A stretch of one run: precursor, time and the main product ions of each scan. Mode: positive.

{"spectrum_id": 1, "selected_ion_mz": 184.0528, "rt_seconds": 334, "mz_array": [90.919,115.051,128.063,133.979,135.021,140.041,145.186,152.031,154.077,155.056,160.019,161.004,161.037,170.040,170.100,175.043,177.980,179.047,180.053,181.041,182.050,184.057], "intensity_array": [7,19,10,7,6,7,6,22,8,8,6,7,81,100,6,6,6,28,7,7,39,7]}

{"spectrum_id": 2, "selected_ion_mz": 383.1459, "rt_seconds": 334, "mz_array": [155.089,159.042,161.035,187.036,211.075,226.896,229.088,230.093,252.160,257.063,266.069,275.024,275.074,285.041,303.052,313.154,362.101,371.102,371.843,372.109,380.108,383.144], "intensity_array": [5,5,5,6,6,5,11,6,6,13,45,5,38,6,26,5,8,100,5,13,38,62]}

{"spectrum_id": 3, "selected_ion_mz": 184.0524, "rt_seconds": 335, "mz_array": [115.025,123.020,127.057,131.975,133.967,141.956,152.026,153.064,154.076,157.061,159.967,161.037,165.067,170.042,170.149,172.027,175.033,179.010,179.047,180.101,182.032,182.052], "intensity_array": [6,11,8,8,8,12,25,7,9,17,10,61,11,96,8,7,7,8,100,10,10,19]}

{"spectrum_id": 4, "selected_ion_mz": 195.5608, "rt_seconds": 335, "mz_array": [121.906,124.040,127.053,134.013,142.047,152.030,157.061,161.036,170.041,171.044,173.044,174.969,175.041,179.046,181.096,182.027,182.052,184.029,184.058,191.057,193.059,194.060], "intensity_array": [3,6,3,5,5,22,4,77,100,6,8,4,6,46,4,5,20,4,11,4,40,5]}

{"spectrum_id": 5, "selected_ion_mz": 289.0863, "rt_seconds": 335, "mz_array": [175.040,183.077,187.039,201.055,211.077,229.088,230.087,231.078,251.071,257.067,258.070,266.071,267.072,271.032,273.067,275.076,276.078,278.079,283.026,284.076,285.040,287.084], "intensity_array": [6,3,9,3,4,27,4,3,13,20,6,63,7,3,4,100,6,8,4,5,8,7]}

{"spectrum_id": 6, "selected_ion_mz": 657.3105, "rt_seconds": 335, "mz_array": [165.044,169.086,169.950,227.080,242.113,245.139,267.124,330.291,337.107,373.200,379.880,413.172,414.175,426.660,427.106,453.206,457.814,480.873,497.028,539.670,655.191,657.308], "intensity_array": [3,3,2,3,3,8,3,2,2,2,2,16,5,2,2,6,2,3,2,3,3,100]}

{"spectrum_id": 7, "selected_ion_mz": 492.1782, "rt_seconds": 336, "mz_array": [229.083,242.117,251.067,264.098,265.105,266.086,269.077,273.076,281.068,282.112,283.111,303.053,305.126,378.108,489.221,490.224], "intensity_array": [3,3,21,100,20,2,4,2,2,21,6,2,4,3,3,2]}

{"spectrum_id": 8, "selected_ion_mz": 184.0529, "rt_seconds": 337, "mz_array": [97.970,142.986,143.021,147.015,154.031,155.056,155.085,157.070,159.969,161.015,161.038,161.962,165.911,170.013,170.042,170.107,171.046,172.971,174.972,179.048,182.051,184.052], "intensity_array": [11,11,8,7,6,9,8,6,16,6,61,7,8,6,100,7,7,13,11,46,11,15]}

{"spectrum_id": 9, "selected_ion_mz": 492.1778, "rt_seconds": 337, "mz_array": [251.068,252.069,264.099,265.101,266.069,269.075,270.083,275.069,282.110,283.113,286.068,305.118,362.103,401.245,445.236,489.224,490.227], "intensity_array": [21,2,100,17,3,4,2,2,27,2,3,2,2,5,4,26,10]}

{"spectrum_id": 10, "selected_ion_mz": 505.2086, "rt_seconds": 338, "mz_array": [132.080,251.067,259.096,264.063,264.100,265.104,266.070,266.106,269.084,279.108,281.076,282.084,282.111,283.114,284.127,323.653,371.110,382.141,441.215,476.131,503.157,503.203], "intensity_array": [3,9,8,5,100,14,7,3,4,3,15,6,23,6,3,5,6,4,2,3,3,4]}

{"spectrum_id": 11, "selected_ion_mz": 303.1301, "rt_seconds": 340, "mz_array": [191.917,196.122,197.090,206.076,216.070,231.108,232.128,233.173,240.109,242.109,243.096,244.055,249.114,252.118,259.114,262.107,264.118,269.063,281.074,286.072,287.080,290.078], "intensity_array": [15,20,14,37,21,20,20,18,100,13,19,17,28,21,16,13,16,15,35,25,34,35]}

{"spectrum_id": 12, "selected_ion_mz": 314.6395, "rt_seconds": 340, "mz_array": [149.060,193.100,195.114,206.081,215.087,217.105,218.081,218.116,219.085,221.134,228.089,231.108,239.101,240.109,249.113,250.119,252.120,258.119,262.105,271.111,274.116,283.122], "intensity_array": [10,8,5,20,13,6,6,9,16,5,7,13,5,100,60,5,13,6,20,18,8,5]}

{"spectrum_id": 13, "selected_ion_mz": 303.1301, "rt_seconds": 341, "mz_array": [159.039,174.080,174.985,187.112,204.233,220.095,227.093,228.088,229.087,241.077,258.079,259.104,260.101,261.121,262.109,269.063,271.109,280.058,281.070,287.076,290.083,301.118], "intensity_array": [21,24,23,24,23,21,22,21,31,26,54,25,24,40,28,25,32,23,30,22,100,28]}

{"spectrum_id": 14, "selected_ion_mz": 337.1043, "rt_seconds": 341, "mz_array": [97.992,129.057,173.133,181.064,197.093,206.074,213.050,224.150,227.101,234.073,240.114,249.111,258.108,262.131,270.123,279.881,294.921,308.918,309.076,310.072,317.931,337.106], "intensity_array": [6,8,8,7,7,12,7,7,7,8,26,8,8,11,7,8,10,9,9,10,7,100]}

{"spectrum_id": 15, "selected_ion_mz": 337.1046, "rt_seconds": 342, "mz_array": [132.077,148.124,159.071,190.960,203.060,215.080,219.138,226.044,229.078,230.932,231.105,235.084,265.044,271.057,276.103,280.078,281.038,281.075,312.943,315.234,335.187,337.104], "intensity_array": [4,4,4,4,4,6,4,5,4,5,7,5,4,5,5,6,6,5,4,5,7,100]}

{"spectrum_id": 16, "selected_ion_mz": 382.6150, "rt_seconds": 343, "mz_array": [120.036,161.037,183.076,184.083,187.039,229.089,241.047,257.069,266.071,266.944,275.074,289.097,303.056,304.053,305.044,313.151,321.064,360.027,362.104,371.103,372.110,380.112], "intensity_array": [11,9,16,11,11,34,10,14,74,9,28,10,28,10,9,25,13,12,18,100,10,14]}

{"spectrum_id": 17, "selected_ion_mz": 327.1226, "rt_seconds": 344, "mz_array": [83.048,171.067,225.050,227.069,228.062,229.083,239.073,242.082,243.101,257.083,259.102,268.063,269.086,270.077,271.096,281.077,283.096,285.109,297.114,299.131,303.048,327.121], "intensity_array": [84,12,13,22,15,21,22,29,13,13,14,23,15,100,52,19,14,25,17,19,16,83]}

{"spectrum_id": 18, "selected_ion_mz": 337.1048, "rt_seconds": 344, "mz_array": [139.072,148.048,164.031,184.933,223.085,224.934,243.099,246.102,257.079,277.009,287.074,297.065,297.890,303.012,306.086,310.077,312.932,316.102,317.932,325.103,335.171,337.106], "intensity_array": [4,4,4,6,8,5,6,6,5,6,5,5,6,5,5,6,17,6,6,11,7,100]}

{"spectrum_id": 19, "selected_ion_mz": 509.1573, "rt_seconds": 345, "mz_array": [193.006,194.096,197.103,251.063,257.073,266.067,266.161,269.078,281.027,281.080,282.084,299.091,309.147,344.076,371.103,371.133,375.904,380.034,380.110,386.104,392.864,411.234], "intensity_array": [7,7,7,37,9,7,8,22,8,100,24,11,7,7,15,7,7,7,13,11,8,7]}

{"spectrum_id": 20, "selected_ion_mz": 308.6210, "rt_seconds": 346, "mz_array": [105.035,194.069,206.092,211.072,217.276,229.100,234.091,240.102,241.088,242.093,243.097,244.100,252.104,253.095,255.099,266.069,274.100,275.076,276.075,278.085,287.083,296.090], "intensity_array": [28,11,11,11,11,13,52,25,17,10,100,10,53,12,10,35,15,31,10,18,15,10]}

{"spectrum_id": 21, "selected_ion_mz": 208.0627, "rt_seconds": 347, "mz_array": [74.973,114.974,115.059,116.001,140.011,146.023,147.017,153.068,162.009,167.012,170.021,171.050,176.042,179.019,182.071,184.966,185.046,185.965,194.051,197.057,200.044,208.063], "intensity_array": [7,12,7,7,6,6,9,6,8,8,10,6,8,6,11,6,100,6,45,10,8,54]}

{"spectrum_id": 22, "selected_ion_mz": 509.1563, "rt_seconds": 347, "mz_array": [229.047,229.085,251.068,252.065,257.062,259.097,269.079,281.078,282.081,285.043,290.082,299.089,300.093,305.088,386.113,395.113,401.116,402.128,410.121,506.144], "intensity_array": [2,4,29,3,2,3,9,100,15,3,4,24,5,3,4,3,9,3,5,3]}

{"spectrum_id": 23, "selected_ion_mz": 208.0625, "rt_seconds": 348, "mz_array": [127.064,143.996,144.054,153.067,155.061,162.015,170.025,171.029,171.080,176.040,185.048,185.091,185.199,185.239,186.042,194.051,194.847,199.059,200.046,201.048,206.063,208.061], "intensity_array": [6,4,4,5,5,7,15,5,6,12,100,5,5,4,4,76,5,9,10,5,8,43]}

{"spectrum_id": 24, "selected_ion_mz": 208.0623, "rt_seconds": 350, "mz_array": [84.960,155.035,156.007,158.985,161.021,165.993,166.961,167.032,173.064,176.042,177.055,179.025,184.063,184.969,185.047,185.177,191.051,194.052,197.065,199.080,200.041,208.063], "intensity_array": [6,6,6,5,5,4,6,8,4,6,5,4,5,10,100,5,4,59,5,6,5,40]}

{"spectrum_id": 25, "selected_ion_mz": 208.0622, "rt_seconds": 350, "mz_array": [118.964,139.036,143.994,145.020,149.014,149.055,165.069,166.075,167.037,169.032,170.068,176.040,185.045,185.092,185.213,186.967,194.052,196.037,198.069,200.043,204.977,205.010], "intensity_array": [21,22,82,22,24,22,23,19,31,23,32,23,81,22,28,34,100,26,24,22,47,26]}

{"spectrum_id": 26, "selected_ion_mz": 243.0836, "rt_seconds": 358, "mz_array": [85.067,113.967,132.049,147.041,154.991,159.044,169.032,171.082,173.023,174.970,175.039,184.057,185.040,187.107,189.054,189.188,191.937,199.036,201.057,227.070,232.079,241.083], "intensity_array": [18,18,10,9,23,28,11,10,12,12,100,10,10,11,54,11,11,12,15,49,35,16]}

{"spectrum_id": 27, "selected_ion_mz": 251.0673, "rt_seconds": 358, "mz_array": [99.990,163.012,177.046,180.003,187.041,188.975,198.930,200.954,204.021,216.924,218.070,227.049,236.059,251.064], "intensity_array": [7,9,9,18,11,9,8,7,6,7,8,9,16,100]}

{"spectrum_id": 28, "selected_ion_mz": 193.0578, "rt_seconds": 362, "mz_array": [95.078,135.043,137.130,138.001,141.041,152.015,152.032,155.087,161.035,164.083,170.044,179.047,182.048,183.078,183.124,184.045,186.051,186.954,193.056], "intensity_array": [8,10,12,16,15,8,25,11,100,14,35,39,15,12,17,12,16,7,57]}

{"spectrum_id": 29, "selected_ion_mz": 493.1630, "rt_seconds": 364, "mz_array": [168.040,177.052,189.054,243.104,251.066,262.074,265.017,265.042,265.084,266.083,271.081,273.072,280.087,282.086,283.090,289.087,303.056,317.071,376.116,377.116,384.142,385.123], "intensity_array": [2,2,3,3,5,8,3,2,100,15,9,2,13,5,3,4,2,4,5,2,3,7]}

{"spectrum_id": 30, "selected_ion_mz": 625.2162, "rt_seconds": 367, "mz_array": [183.083,210.068,243.102,262.074,263.076,271.081,280.085,281.088,288.082,289.091,383.121,384.124,386.128,391.120,392.128,393.130,400.125,404.141,504.172,504.676,505.167,512.174], "intensity_array": [7,7,9,72,7,43,87,13,11,23,53,17,17,12,100,18,16,7,48,37,24,14]}

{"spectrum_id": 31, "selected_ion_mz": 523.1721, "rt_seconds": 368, "mz_array": [265.083,266.086,281.078,282.081,299.088,399.119,400.125], "intensity_array": [100,15,19,3,6,3,2]}

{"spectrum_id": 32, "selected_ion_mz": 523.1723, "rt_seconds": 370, "mz_array": [259.096,265.083,266.085,281.078,282.081,283.094,299.091], "intensity_array": [2,100,13,19,3,2,4]}

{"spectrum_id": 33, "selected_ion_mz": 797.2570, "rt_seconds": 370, "mz_array": [281.078,282.079,299.088,300.093,322.107,539.168,540.171,541.168], "intensity_array": [100,18,25,5,3,37,9,3]}

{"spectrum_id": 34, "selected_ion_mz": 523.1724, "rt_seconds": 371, "mz_array": [211.073,243.103,244.059,245.075,265.025,265.082,266.059,266.087,267.092,270.073,272.024,272.059,281.080,282.080,286.867,299.089,306.107,313.356,315.049,498.482,507.499,510.012], "intensity_array": [3,3,3,3,3,100,3,17,6,3,3,4,25,4,3,5,3,3,4,4,5,5]}

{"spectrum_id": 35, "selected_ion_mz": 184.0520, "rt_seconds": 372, "mz_array": [113.967,130.079,131.976,133.044,133.976,141.071,141.956,142.986,143.957,145.966,146.027,147.041,152.016,152.033,159.975,161.037,163.006,170.040,170.145,179.049,182.029,184.051], "intensity_array": [13,9,9,14,13,9,14,9,10,8,18,8,10,10,14,53,9,100,11,10,9,9]}

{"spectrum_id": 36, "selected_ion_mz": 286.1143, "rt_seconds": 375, "mz_array": [161.038,182.031,186.054,190.053,225.091,226.914,229.087,230.070,231.060,241.075,242.080,243.098,261.238,266.074,270.075,271.084,272.088,272.189,273.072,274.060,275.072,286.110], "intensity_array": [6,3,3,3,3,3,7,3,3,7,6,5,3,4,13,28,4,3,2,2,11,100]}

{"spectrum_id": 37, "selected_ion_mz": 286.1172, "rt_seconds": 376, "mz_array": [173.092,225.003,227.060,228.066,229.090,241.072,242.082,243.093,254.081,255.054,256.152,266.072,270.076,271.083,272.093,273.069,274.058,275.042,275.065,275.091,284.095,286.114], "intensity_array": [1,1,1,5,5,3,4,4,2,2,2,3,4,17,3,3,2,1,2,4,1,100]}

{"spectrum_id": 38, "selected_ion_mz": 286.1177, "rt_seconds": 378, "mz_array": [140.063,158.011,170.027,213.046,223.060,228.066,234.093,238.103,242.081,243.105,247.064,256.061,257.057,266.069,269.908,270.080,271.082,273.057,274.114,275.093,283.070,284.099], "intensity_array": [11,14,12,17,11,24,13,10,26,15,15,21,15,34,13,34,100,26,12,14,11,11]}

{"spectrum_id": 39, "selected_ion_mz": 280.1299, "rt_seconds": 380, "mz_array": [78.956,111.081,112.126,121.008,160.112,168.000,174.993,175.078,177.144,189.052,192.137,198.934,220.138,228.989,238.019,253.008,265.062,265.735,268.085,268.295,270.138,280.134], "intensity_array": [4,4,3,6,11,4,4,6,4,7,9,10,6,4,7,10,10,5,7,10,6,100]}

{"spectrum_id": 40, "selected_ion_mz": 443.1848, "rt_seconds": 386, "mz_array": [107.045,115.046,129.071,131.049,144.056,157.068,158.071,171.080,171.118,175.038,176.043,181.103,183.077,184.087,185.094,187.036,199.111,200.115,203.071,227.075,245.070,420.003], "intensity_array": [4,3,4,4,4,13,9,8,3,5,4,4,3,3,3,4,100,16,29,3,7,3]}

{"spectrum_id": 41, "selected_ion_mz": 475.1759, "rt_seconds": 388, "mz_array": [175.038,187.037,189.056,203.070,204.074,217.131,221.107,227.067,229.084,230.088,231.096,232.101,243.105,244.108,245.082,246.036,251.065,269.080,340.888,371.103,377.192,472.189], "intensity_array": [65,15,4,100,12,9,5,6,23,7,14,5,6,6,45,4,14,7,5,5,5,4]}

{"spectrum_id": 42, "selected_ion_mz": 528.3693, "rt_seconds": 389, "mz_array": [83.049,119.082,161.134,173.132,217.164,224.109,231.178,243.146,244.062,246.041,264.139,266.155,273.062,279.065,287.076,288.088,311.232,396.258,433.317,451.321,525.333,528.370], "intensity_array": [7,6,3,3,4,3,3,3,4,3,3,4,7,3,12,24,4,3,5,9,6,100]}

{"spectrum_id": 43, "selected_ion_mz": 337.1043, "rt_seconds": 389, "mz_array": [145.066,185.135,199.115,204.029,231.117,284.052,296.341,303.023,310.048,310.072,313.902,314.082,314.920,315.109,315.924,316.073,321.252,325.040,325.114,328.895,335.049,337.107], "intensity_array": [3,3,4,3,4,5,4,5,8,11,4,4,3,7,4,4,6,4,5,4,3,100]}

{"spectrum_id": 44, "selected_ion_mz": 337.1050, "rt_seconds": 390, "mz_array": [86.066,132.955,170.123,185.061,189.150,219.094,251.903,264.051,280.975,284.056,290.923,297.100,297.914,299.966,305.098,310.078,312.840,316.108,324.089,328.905,335.070,337.106], "intensity_array": [6,6,5,5,5,7,10,8,6,8,6,5,7,8,11,13,6,8,5,6,6,100]}

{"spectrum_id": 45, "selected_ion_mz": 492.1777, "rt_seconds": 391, "mz_array": [158.009,184.076,203.069,203.167,215.057,229.086,245.060,251.038,251.066,261.167,264.100,265.084,266.081,267.100,269.078,282.108,290.084,322.875,376.974,378.113,490.240,492.177], "intensity_array": [3,3,9,3,3,5,3,5,19,3,14,17,3,5,5,3,4,3,3,3,7,100]}

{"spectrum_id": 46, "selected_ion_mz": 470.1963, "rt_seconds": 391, "mz_array": [172.977,173.065,176.067,186.096,188.072,199.040,200.078,200.109,229.089,239.074,240.070,241.092,242.118,243.103,243.121,349.069,351.259,397.226,397.268,414.130,415.135,470.197], "intensity_array": [4,4,4,5,6,4,5,5,11,6,5,6,100,5,9,6,5,4,4,16,6,54]}

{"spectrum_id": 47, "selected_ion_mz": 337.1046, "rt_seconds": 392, "mz_array": [140.955,147.080,156.035,165.963,170.130,179.042,214.060,218.081,230.092,260.102,266.069,287.065,290.986,294.924,302.892,310.115,312.943,315.157,330.056,331.229,335.257,337.109], "intensity_array": [4,6,4,4,4,4,4,5,4,4,5,4,5,8,4,5,4,4,4,4,5,100]}

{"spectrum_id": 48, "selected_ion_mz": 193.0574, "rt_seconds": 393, "mz_array": [128.062,135.046,152.031,154.075,155.042,161.036,168.057,170.044,170.951,172.224,175.053,179.048,181.787,182.051,186.064,188.974,193.056], "intensity_array": [6,31,22,8,12,51,8,100,9,11,13,25,13,11,10,7,48]}

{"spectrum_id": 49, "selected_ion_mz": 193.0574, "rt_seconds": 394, "mz_array": [133.041,135.045,144.058,152.017,153.071,157.064,161.036,168.059,169.046,170.041,176.043,179.047,185.210,187.060,191.055,193.061], "intensity_array": [14,6,11,10,8,7,100,9,10,54,11,66,6,11,9,8]}

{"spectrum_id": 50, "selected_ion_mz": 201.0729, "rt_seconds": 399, "mz_array": [97.989,110.900,140.020,142.136,149.033,158.968,159.064,162.040,168.055,169.050,171.077,171.983,176.978,178.058,187.002,187.059,188.059,190.065,194.996,195.056,196.045,201.075], "intensity_array": [21,19,17,20,52,17,17,31,37,42,17,17,20,92,19,100,20,22,23,19,18,90]}

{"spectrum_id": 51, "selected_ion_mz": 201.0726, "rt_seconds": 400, "mz_array": [114.969,120.888,146.909,147.120,156.033,158.970,160.014,165.070,170.072,176.929,176.973,178.057,179.043,182.160,187.061,190.044,192.068,194.063,194.987,195.061,199.074,201.073], "intensity_array": [7,11,5,7,6,14,5,5,5,5,8,100,7,7,72,5,11,7,8,5,10,33]}

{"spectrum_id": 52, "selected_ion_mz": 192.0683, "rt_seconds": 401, "mz_array": [111.105,128.060,129.073,132.051,135.046,148.044,151.035,159.043,169.053,169.963,178.057,178.160,179.016,179.060,182.007,182.922,184.955,185.149,187.034,187.061,189.055,190.067], "intensity_array": [5,8,6,6,7,5,6,7,22,6,100,6,6,7,7,8,6,7,10,49,10,33]}

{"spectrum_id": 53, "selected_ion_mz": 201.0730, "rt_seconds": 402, "mz_array": [128.949,147.047,155.077,157.016,158.975,159.947,168.046,169.051,169.221,172.073,176.947,176.982,178.022,178.059,187.036,187.060,189.053,190.066,192.069,195.992,199.068,201.074], "intensity_array": [6,8,6,8,7,7,9,7,6,6,6,10,7,100,6,74,7,19,7,6,6,67]}

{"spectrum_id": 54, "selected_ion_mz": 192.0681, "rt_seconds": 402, "mz_array": [99.989,131.087,135.030,135.041,141.072,148.040,149.030,153.979,154.028,161.035,162.043,169.058,171.047,172.029,178.058,179.046,180.043,180.796,182.894,187.061,190.063,192.069], "intensity_array": [14,12,15,21,23,24,29,12,17,15,28,33,15,12,100,18,15,12,19,93,30,22]}

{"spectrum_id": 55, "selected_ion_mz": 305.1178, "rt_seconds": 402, "mz_array": [179.053,205.832,216.046,229.084,242.069,245.120,246.120,251.022,267.097,270.042,273.096,275.078,281.073,282.105,282.194,282.302,283.099,283.740,285.106,291.107,292.117,293.106], "intensity_array": [5,4,3,5,5,9,4,3,18,5,3,4,3,38,4,3,3,3,10,100,3,4]}

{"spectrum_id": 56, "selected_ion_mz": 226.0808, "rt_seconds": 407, "mz_array": [96.957,131.047,140.995,141.066,145.100,157.067,159.050,167.073,173.059,175.038,187.045,187.076,189.053,201.063,203.061,207.058,209.063,211.073,212.069,214.061,221.074,224.077], "intensity_array": [11,18,11,20,20,24,23,14,14,100,35,14,14,14,27,12,14,14,13,40,21,16]}

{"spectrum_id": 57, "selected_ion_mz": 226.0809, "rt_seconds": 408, "mz_array": [119.048,131.048,156.046,157.063,159.041,162.165,172.053,174.985,175.040,183.035,184.966,185.102,186.050,187.077,201.054,212.073,212.960,213.057,214.056,214.086,215.076,224.074], "intensity_array": [14,24,16,23,46,19,14,35,100,19,34,14,16,16,13,31,22,31,20,18,27,16]}

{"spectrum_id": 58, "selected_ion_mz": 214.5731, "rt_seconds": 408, "mz_array": [84.958,125.989,143.996,161.037,162.010,164.088,166.078,170.044,173.810,176.049,182.042,184.051,185.043,191.968,193.057,193.103,194.059,197.163,200.051,203.067,204.131,212.073], "intensity_array": [24,24,17,27,25,16,10,48,14,13,11,23,11,12,35,9,9,10,16,56,9,100]}

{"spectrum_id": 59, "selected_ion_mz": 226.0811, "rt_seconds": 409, "mz_array": [109.101,131.050,142.080,159.044,163.049,170.943,173.105,175.038,184.206,184.966,186.076,187.038,189.053,191.046,201.061,201.085,207.984,212.066,212.124,214.060,215.054,224.080], "intensity_array": [11,22,15,25,10,15,12,100,11,15,12,15,18,14,14,14,10,17,12,32,10,17]}

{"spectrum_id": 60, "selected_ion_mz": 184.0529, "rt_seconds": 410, "mz_array": [97.991,102.970,113.963,141.957,142.009,142.959,152.030,154.063,155.089,159.969,161.038,162.015,163.001,163.032,169.055,170.042,172.091,173.048,174.074,175.952,179.041,182.046], "intensity_array": [26,18,29,41,30,19,37,20,33,82,88,35,44,28,58,100,20,25,22,21,48,31]}

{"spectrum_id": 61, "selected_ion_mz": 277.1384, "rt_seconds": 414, "mz_array": [109.022,131.002,133.027,147.028,152.957,156.036,195.914,209.039,210.069,213.928,217.042,218.083,234.119,234.957,245.056,248.126,251.036,253.011,260.171,265.165,275.273,277.141], "intensity_array": [7,22,5,6,6,29,6,6,5,5,9,5,5,8,6,6,6,6,5,8,7,100]}

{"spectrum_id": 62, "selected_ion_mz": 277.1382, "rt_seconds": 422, "mz_array": [95.084,109.098,112.994,121.099,131.007,149.007,156.037,183.911,184.181,196.106,198.936,203.061,221.118,234.945,245.040,255.067,256.926,257.964,264.072,266.074,275.083,277.138], "intensity_array": [3,4,2,2,4,4,7,2,2,2,3,3,2,6,2,2,2,2,9,2,3,100]}

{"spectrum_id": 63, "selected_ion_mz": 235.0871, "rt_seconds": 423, "mz_array": [139.054,156.089,157.017,166.088,169.036,170.048,175.032,184.040,185.049,193.046,194.055,196.029,203.063,212.071,212.260,213.880,217.225,221.080,226.084,228.949,229.994,235.089], "intensity_array": [10,13,15,14,17,11,100,91,24,12,11,11,88,62,14,15,14,27,21,14,11,71]}

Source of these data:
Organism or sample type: Citrus sinensis
Acquired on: maXis 4G
Preparation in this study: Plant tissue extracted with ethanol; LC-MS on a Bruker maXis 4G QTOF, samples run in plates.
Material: Roots
Strain: Ruby Red
Hlb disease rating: 4.5
Genotype: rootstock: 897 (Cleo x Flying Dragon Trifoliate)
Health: Sick
Study: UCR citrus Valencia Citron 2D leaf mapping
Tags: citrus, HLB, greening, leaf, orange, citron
